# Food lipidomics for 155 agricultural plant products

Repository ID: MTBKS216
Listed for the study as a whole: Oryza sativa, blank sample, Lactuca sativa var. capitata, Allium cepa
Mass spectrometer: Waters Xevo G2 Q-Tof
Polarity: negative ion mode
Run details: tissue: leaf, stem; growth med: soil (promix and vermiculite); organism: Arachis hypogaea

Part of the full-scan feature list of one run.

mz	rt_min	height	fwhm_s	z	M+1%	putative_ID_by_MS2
853.4924	3.22	2.9e3	3	1	51
834.5513	3.23	6.5e3	5	1	53
787.4691	3.23	2.3e3	3	-	-
818.5576	3.23	2.0e3	6	-	-
841.4890	3.23	1.5e3	4	-	-
819.5531	3.25	1.7e3	5	1	14
195.8107	3.25	1.1e3	5	-	-
607.4221	3.26	1.2e4	4	-	-
800.5442	3.26	1.4e3	6	1	42
399.3482	3.27	1.6e3	6	-	-
619.4208	3.30	2.5e4	4	1	44
609.3917	3.30	5.8e3	4	1	41
813.4828	3.30	4.2e3	4	-	-
736.4922	3.32	7.5e3	4	1	43	C41H72NO8P [M-H]-
765.4757	3.32	2.6e3	7	1	50
283.2636	3.35	2.4e3	4	-	-
802.4788	3.35	1.3e3	5	-	-
839.4992	3.38	4.6e4	4	1	51
801.4859	3.38	3.0e3	7	-	-
967.5710	3.38	2.6e3	5	-	-
848.5658	3.38	9.9e2	3	-	-
621.4369	3.39	3.0e4	5	1	44
635.4491	3.39	9.8e2	5	-	-
855.5025	3.41	8.1e3	5	1	46	PI 36:5, C45H77O13P [M-H]-
611.4085	3.41	4.5e3	6	1	51
955.5632	3.44	1.3e3	5	-	-
671.4670	3.45	1.0e3	3	-	-
443.3718	3.46	1.3e3	10	-	-
738.5060	3.47	2.5e4	9	1	47	C41H74NO8P [M-H]-
800.5421	3.47	1.7e3	5	1	54
981.5801	3.52	2.8e5	7	1	59
815.4993	3.52	2.7e5	7	1	49
935.5738	3.52	2.6e4	7	1	55
998.5680	3.52	6.6e3	7	1	52
765.4829	3.52	2.4e3	6	1	38
831.5050	3.56	2.5e4	8	1	56	PI 34:3, C43H77O13P [M-H]-
741.4716	3.56	1.6e4	6	1	46
973.5603	3.56	1.0e3	14	-	-
842.5199	3.59	1.1e4	9	-	-
355.3224	3.59	6.3e3	6	-	-
